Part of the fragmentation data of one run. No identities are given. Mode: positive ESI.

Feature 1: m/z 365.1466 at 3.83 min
MZ,Abund
84.083,9
121.105,8
123.084,29
135.085,8
145.105,9
159.096,9
161.101,10
168.081,10
197.015,13
215.031,13
233.121,8
243.110,10
249.151,8
251.133,76
263.087,10
291.167,11
293.145,19
309.176,12
347.191,10
349.211,37
363.190,13
365.147,100

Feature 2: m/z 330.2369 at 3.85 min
MZ,Abund
105.037,26
109.105,11
125.062,5
149.064,100
150.067,5

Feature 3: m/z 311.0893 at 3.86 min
MZ,Abund
92.052,22
108.048,38
154.065,11
155.073,8
156.016,40
156.081,100
157.084,7
173.063,8
218.029,8
230.086,4
245.110,11
311.089,17

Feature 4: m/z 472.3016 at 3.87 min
MZ,Abund
73.031,27
80.058,15
87.047,8
89.063,100
102.070,23
124.084,25
133.090,72
147.122,8
149.065,9
157.105,13
177.115,25
233.084,21
261.115,23
263.135,10
265.148,10
283.213,9
309.095,18
311.200,8
345.171,13
469.229,8
469.266,10
470.209,9

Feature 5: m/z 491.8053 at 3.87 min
MZ,Abund
89.063,100
102.072,12
111.082,12
119.089,12
133.090,88
144.082,23
146.101,14
147.122,14
159.121,16
166.093,16
177.117,68
181.056,19
215.146,12
221.147,22
277.110,12
279.223,21
281.179,19
281.233,25
303.155,25
365.171,12
469.261,16
489.280,32

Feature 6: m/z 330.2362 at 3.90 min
MZ,Abund
105.036,24
109.105,34
127.115,9
149.064,100
150.067,7
330.237,13

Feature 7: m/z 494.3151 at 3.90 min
MZ,Abund
73.032,17
80.058,18
87.047,15
89.062,90
102.071,42
120.084,10
124.085,20
133.090,100
143.089,9
146.099,9
155.102,11
177.117,32
233.086,13
241.143,9
279.223,10
283.170,11
297.233,27
298.233,16
475.182,18
491.278,13
491.784,10
492.247,10

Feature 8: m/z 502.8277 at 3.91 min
MZ,Abund
80.059,9
87.048,11
89.063,100
90.067,7
102.071,18
107.088,6
111.078,6
124.084,16
131.069,6
133.090,100
134.093,9
144.081,9
146.099,8
147.123,6
155.107,7
166.093,7
177.117,57
221.143,11
233.086,9
277.110,5
459.150,6
501.278,8

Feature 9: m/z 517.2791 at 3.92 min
MZ,Abund
95.089,9
103.042,14
109.104,48
119.089,17
121.105,9
123.084,9
127.043,29
133.105,17
135.121,86
136.125,12
137.100,21
145.054,15
149.137,10
151.116,10
151.152,19
165.169,8
175.154,47
176.157,8
193.165,83
194.168,13
211.175,100
212.179,15

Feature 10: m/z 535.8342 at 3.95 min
MZ,Abund
89.062,68
90.065,7
102.072,9
109.105,9
124.085,12
133.090,100
144.082,37
155.105,8
166.094,7
175.100,9
177.118,50
188.109,8
221.144,16
277.104,8
335.250,9
336.249,9
337.116,13
347.176,16
477.258,14
513.288,8
533.309,33
534.315,9

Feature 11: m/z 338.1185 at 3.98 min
MZ,Abund
83.051,23
109.067,30
119.092,29
121.072,21
123.082,33
135.083,36
151.077,25
153.093,26
156.083,23
163.078,34
215.030,27
215.086,23
215.143,25
217.079,24
257.053,22
275.067,55
277.104,34
297.049,26
335.189,21
336.196,31
338.118,100

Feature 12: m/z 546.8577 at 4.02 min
MZ,Abund
133.090,6
233.085,22
335.248,6
337.114,100
338.119,21
371.231,8
460.261,5

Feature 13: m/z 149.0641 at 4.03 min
MZ,Abund
77.042,22
95.053,34
105.039,100
106.041,5
149.064,13

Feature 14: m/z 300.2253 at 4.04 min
MZ,Abund
69.071,10
81.073,8
85.031,100
99.047,6
105.037,12
105.073,7
107.089,11
109.068,6
109.105,9
119.090,9
127.116,6
135.083,8
139.115,23
144.106,18
145.102,8
149.064,6
159.121,7
161.137,7
201.170,6
241.147,10
247.093,10
300.225,12

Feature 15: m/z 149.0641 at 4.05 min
MZ,Abund
77.041,26
95.052,34
105.038,100
106.042,10
149.064,12

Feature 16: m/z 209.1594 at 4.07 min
MZ,Abund
77.042,9
95.052,21
105.037,100
121.105,4
149.064,64
150.066,5

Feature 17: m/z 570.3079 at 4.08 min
MZ,Abund
156.086,100
157.089,11
183.097,13
239.122,8
342.192,13
384.202,33
385.207,9
469.170,6
487.183,9
567.351,18
568.355,8
570.308,7

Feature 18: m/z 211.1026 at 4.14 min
MZ,Abund
77.041,5
79.058,5
95.052,16
105.037,100
106.041,8
149.064,44
150.068,5

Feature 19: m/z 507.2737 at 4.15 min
MZ,Abund
97.068,16
109.068,14
141.022,19
147.123,7
171.120,7
229.164,8
237.168,7
253.202,14
255.184,6
267.181,8
269.198,7
271.214,29
272.218,7
295.215,39
296.220,11
313.225,88
314.227,30
331.237,100
332.241,33
333.245,6
390.214,6
507.273,8

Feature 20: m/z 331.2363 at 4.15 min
MZ,Abund
97.067,5
105.037,25
109.067,4
149.064,100
150.068,11

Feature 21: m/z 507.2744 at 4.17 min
MZ,Abund
86.099,37
97.068,30
120.084,82
133.066,34
137.064,27
159.122,20
199.189,23
233.172,85
234.173,20
246.154,22
255.216,35
261.169,54
271.213,24
281.233,36
295.214,34
299.109,19
299.245,85
309.096,35
313.224,72
314.231,34
331.237,100
332.241,27

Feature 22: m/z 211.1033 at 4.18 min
MZ,Abund
77.042,6
95.053,11
105.038,100
106.040,5
149.064,42
150.067,4

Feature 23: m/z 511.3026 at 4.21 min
MZ,Abund
126.026,38
133.106,27
141.022,37
145.106,25
147.122,33
157.108,22
159.122,45
209.138,50
211.155,29
255.218,25
271.214,31
281.235,60
282.239,24
297.228,53
299.246,100
300.250,36
309.097,65
315.240,26
317.257,37
333.238,91
351.242,33
396.340,25

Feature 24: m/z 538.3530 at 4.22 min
MZ,Abund
126.059,35
138.059,100
139.063,9
144.070,35
148.009,6
168.071,42
169.074,5
170.066,4
186.082,45
187.085,5
189.133,4
204.093,70
205.096,7
281.235,12
299.247,12

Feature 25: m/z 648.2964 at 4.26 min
MZ,Abund
149.064,8
156.081,4
335.192,21
336.197,5
337.115,100
338.117,13
394.190,10
648.298,27

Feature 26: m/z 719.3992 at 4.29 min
MZ,Abund
126.059,32
138.059,10
168.071,7
186.080,9
204.093,100
205.097,10

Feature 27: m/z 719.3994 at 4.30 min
MZ,Abund
126.059,35
138.060,10
168.069,5
186.081,9
204.093,100
205.095,10

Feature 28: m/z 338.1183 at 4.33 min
MZ,Abund
109.067,4
123.084,6
144.084,5
147.122,5
156.086,6
335.192,33
336.196,100
338.119,19

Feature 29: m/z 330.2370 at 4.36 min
MZ,Abund
105.037,24
125.064,8
127.114,4
149.064,100
150.066,5
191.113,4
209.124,14

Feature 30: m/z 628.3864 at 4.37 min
MZ,Abund
126.059,52
133.101,6
138.059,31
144.067,9
149.063,7
161.137,6
162.116,13
168.070,19
181.053,7
186.081,24
204.092,100
205.097,7
209.088,8
337.115,7
365.148,10
417.176,6
450.243,7
485.188,6
503.210,7
563.214,6
566.226,7
625.318,10

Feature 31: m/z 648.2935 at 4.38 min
MZ,Abund
110.073,5
126.059,4
149.063,7
156.081,15
204.092,6
217.151,4
227.119,12
309.094,16
327.109,6
337.113,69
338.118,11
376.174,4
394.187,43
395.191,12
422.187,8
505.271,4
549.259,6
577.256,8
602.286,5
620.298,15
621.302,6
648.294,100

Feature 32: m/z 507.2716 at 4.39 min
MZ,Abund
121.068,6
159.122,7
171.122,6
185.138,10
187.153,6
211.155,13
225.170,6
229.165,30
243.180,15
253.200,16
255.181,16
269.196,23
271.212,36
272.215,9
295.213,46
296.217,14
297.228,7
313.224,100
314.227,23
315.236,8
331.235,93
332.238,23

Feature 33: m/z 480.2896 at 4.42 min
MZ,Abund
93.072,5
121.104,5
123.085,4
126.025,18
133.102,5
135.116,5
171.125,4
201.167,6
208.070,9
209.136,4
213.172,5
229.161,5
337.258,11
338.266,5
380.340,100
381.343,26
398.350,30
399.354,5
462.279,8
463.273,5
464.289,11
478.307,34

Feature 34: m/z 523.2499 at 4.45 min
MZ,Abund
169.054,5
425.280,100
426.282,35
427.288,5
443.290,31
444.292,10
523.250,37

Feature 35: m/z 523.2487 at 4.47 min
MZ,Abund
169.053,5
425.280,100
426.282,27
427.289,4
443.290,29
444.295,7
521.318,7
523.249,34

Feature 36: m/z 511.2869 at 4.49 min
MZ,Abund
121.104,16
131.089,24
133.105,47
145.105,43
147.121,28
157.105,70
159.122,44
183.122,16
185.135,16
197.137,17
199.154,15
211.153,32
213.170,18
239.186,28
253.202,79
254.206,21
255.217,41
351.172,55
352.175,16
395.305,100
396.308,30
413.317,19

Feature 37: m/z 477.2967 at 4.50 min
MZ,Abund
95.089,24
121.105,15
133.106,28
145.105,24
147.120,23
149.138,17
159.122,20
161.134,16
163.080,59
164.083,14
173.138,23
175.152,20
187.153,34
199.152,17
201.169,18
213.168,20
241.202,17
261.116,17
283.250,100
284.253,23
379.322,37
475.336,17

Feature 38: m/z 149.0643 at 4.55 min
MZ,Abund
77.042,36
91.059,4
95.052,56
105.038,100
106.049,10
149.064,23

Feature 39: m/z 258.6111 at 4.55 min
MZ,Abund
105.037,100
106.040,13
160.997,6
163.081,26
164.083,5
179.008,15
197.019,25
215.029,45

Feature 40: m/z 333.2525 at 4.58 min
MZ,Abund
105.037,23
107.088,5
119.089,7
131.089,5
133.106,5
135.122,5
145.106,9
147.121,10
149.064,100
150.069,10
157.106,4
159.122,7
161.139,9
173.138,6
209.065,6
255.217,9
297.229,5

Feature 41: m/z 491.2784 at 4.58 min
MZ,Abund
147.121,16
159.122,13
161.139,12
170.065,11
171.069,10
171.121,9
180.107,9
239.188,9
255.218,20
261.117,12
271.214,37
273.230,11
281.236,50
282.236,9
297.232,37
299.246,100
300.248,19
315.179,16
315.240,20
317.256,34
343.177,14
491.279,12

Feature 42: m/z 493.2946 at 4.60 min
MZ,Abund
111.084,9
135.121,6
147.122,11
149.137,8
159.123,10
161.138,11
171.123,6
173.138,6
185.138,8
189.134,10
199.154,6
241.202,6
255.219,17
257.234,11
261.118,6
271.214,21
281.235,60
282.238,16
297.230,9
299.247,100
300.251,26
317.257,23

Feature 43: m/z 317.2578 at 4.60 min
MZ,Abund
95.089,6
98.978,12
105.037,43
105.074,6
107.089,8
133.105,8
135.121,6
137.100,8
145.106,9
147.121,13
149.064,100
150.068,10
159.121,12
161.138,13
171.122,6
173.137,8
190.992,7
209.003,7
215.186,6
281.236,14
299.247,9
317.258,10

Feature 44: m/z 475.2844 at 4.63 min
MZ,Abund
105.037,18
117.095,8
147.122,5
161.138,5
163.081,100
164.084,8
239.136,33
253.204,4
255.219,7
281.236,34
282.239,7
299.246,31
300.250,6

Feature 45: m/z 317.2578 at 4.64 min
MZ,Abund
98.979,5
105.037,39
107.090,4
137.101,6
147.123,4
149.065,100
150.068,12
159.124,5
161.137,5
190.993,5
215.185,6
281.235,9
317.259,5

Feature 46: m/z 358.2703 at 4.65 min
MZ,Abund
81.073,36
85.031,7
95.089,84
96.092,5
105.037,5
137.137,100
138.141,8
144.107,17
145.054,5
155.148,55
156.151,6
163.080,6
299.194,9
358.270,91

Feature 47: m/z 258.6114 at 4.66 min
MZ,Abund
85.032,23
91.059,6
93.074,4
95.050,5
105.037,100
105.074,11
106.041,8
107.053,5
119.090,9
133.069,4
136.054,4
144.107,14
160.997,5
161.138,4
162.119,14
163.081,34
163.118,4
179.008,12
197.018,34
215.028,36

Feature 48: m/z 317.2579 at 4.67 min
MZ,Abund
85.031,9
105.037,43
149.065,100
150.068,11

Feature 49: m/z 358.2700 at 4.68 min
MZ,Abund
67.058,5
81.073,43
85.032,12
95.089,96
96.093,7
105.037,7
137.137,100
138.140,7
144.107,17
145.054,6
155.148,50
156.151,5
163.080,9
299.194,5
358.270,75

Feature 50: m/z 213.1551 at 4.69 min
MZ,Abund
67.059,8
77.041,9
79.058,23
81.073,40
83.053,7
91.058,29
93.073,29
95.052,16
95.089,15
97.068,8
105.038,100
105.074,9
106.044,8
107.089,22
121.103,6
131.089,9
133.104,9
135.120,7
149.065,48
149.137,7
150.068,6
159.121,5

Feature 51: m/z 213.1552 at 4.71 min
MZ,Abund
77.041,8
79.058,8
81.074,16
91.062,5
93.073,9
95.053,10
105.037,100
106.040,7
107.090,6
133.103,5
135.121,5
149.064,32
150.069,6

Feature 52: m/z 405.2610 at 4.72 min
MZ,Abund
79.057,11
81.073,15
83.088,19
93.074,15
97.104,45
107.089,21
109.106,19
125.100,100
153.097,10
155.112,17
159.123,11
171.106,32
173.135,11
189.118,52
195.144,12
217.151,37
227.137,45
245.146,66
268.188,11
293.219,10
369.250,23
387.249,31

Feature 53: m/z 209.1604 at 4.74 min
MZ,Abund
77.043,10
95.052,14
105.037,100
107.087,5
119.090,9
149.065,46
169.082,4

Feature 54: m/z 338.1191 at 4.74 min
MZ,Abund
81.072,18
93.072,19
105.034,29
107.089,18
109.067,18
123.086,20
133.107,30
145.108,21
149.104,26
151.118,18
159.123,23
197.020,27
215.033,28
318.175,19
336.231,24
338.117,100

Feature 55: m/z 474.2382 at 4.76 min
MZ,Abund
125.051,15
126.058,7
140.075,5
168.071,14
179.087,6
194.123,82
195.126,11
225.095,13
225.166,4
235.152,9
253.165,15
261.118,19
263.091,23
264.095,7
267.163,6
281.101,14
281.158,100
282.163,15
291.143,56
292.147,9
309.098,6
309.154,9

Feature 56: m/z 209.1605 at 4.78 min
MZ,Abund
77.041,8
91.057,6
95.053,11
105.037,100
106.040,4
115.056,5
149.064,35
167.066,11
168.073,8
169.081,73
185.074,11
192.076,4
193.082,59
194.083,5

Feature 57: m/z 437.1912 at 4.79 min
MZ,Abund
97.105,7
107.089,6
125.099,17
126.105,10
133.104,8
171.107,9
175.117,19
189.119,17
190.121,9
227.135,24
228.139,18
235.140,32
245.147,16
246.150,22
247.150,8
317.147,13
377.173,21
378.181,8
435.175,100
435.251,33
435.280,23
437.189,15

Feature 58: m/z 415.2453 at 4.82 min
MZ,Abund
79.058,7
83.089,13
95.088,5
97.105,56
107.089,24
109.105,6
111.083,6
125.100,100
126.104,8
135.084,7
145.107,6
149.063,6
153.097,7
161.139,4
171.106,23
189.118,33
227.134,26
228.135,5
261.118,8
291.121,5
415.244,23

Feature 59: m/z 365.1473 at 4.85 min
MZ,Abund
109.066,6
123.085,7
131.090,8
137.099,11
139.115,7
147.118,7
163.078,7
201.097,5
202.110,8
215.034,10
363.187,13
363.226,22
365.148,100

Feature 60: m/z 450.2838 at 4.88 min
MZ,Abund
97.105,18
107.089,9
125.100,45
126.104,5
133.106,5
135.084,7
143.111,6
171.108,20
189.118,43
227.136,100
228.139,18
245.147,67
246.151,9
253.204,5
395.305,7
397.239,18
398.239,6
415.248,30
416.247,6
447.250,8
447.286,7
448.254,5

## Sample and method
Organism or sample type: Homo sapiens
MS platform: maXis
Preparation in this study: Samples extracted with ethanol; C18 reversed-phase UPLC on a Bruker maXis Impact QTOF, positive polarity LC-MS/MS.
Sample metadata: method: C18 RP-UPLC maXis Impact positive mode; material: feces; clinical group: healthy late preterm infant
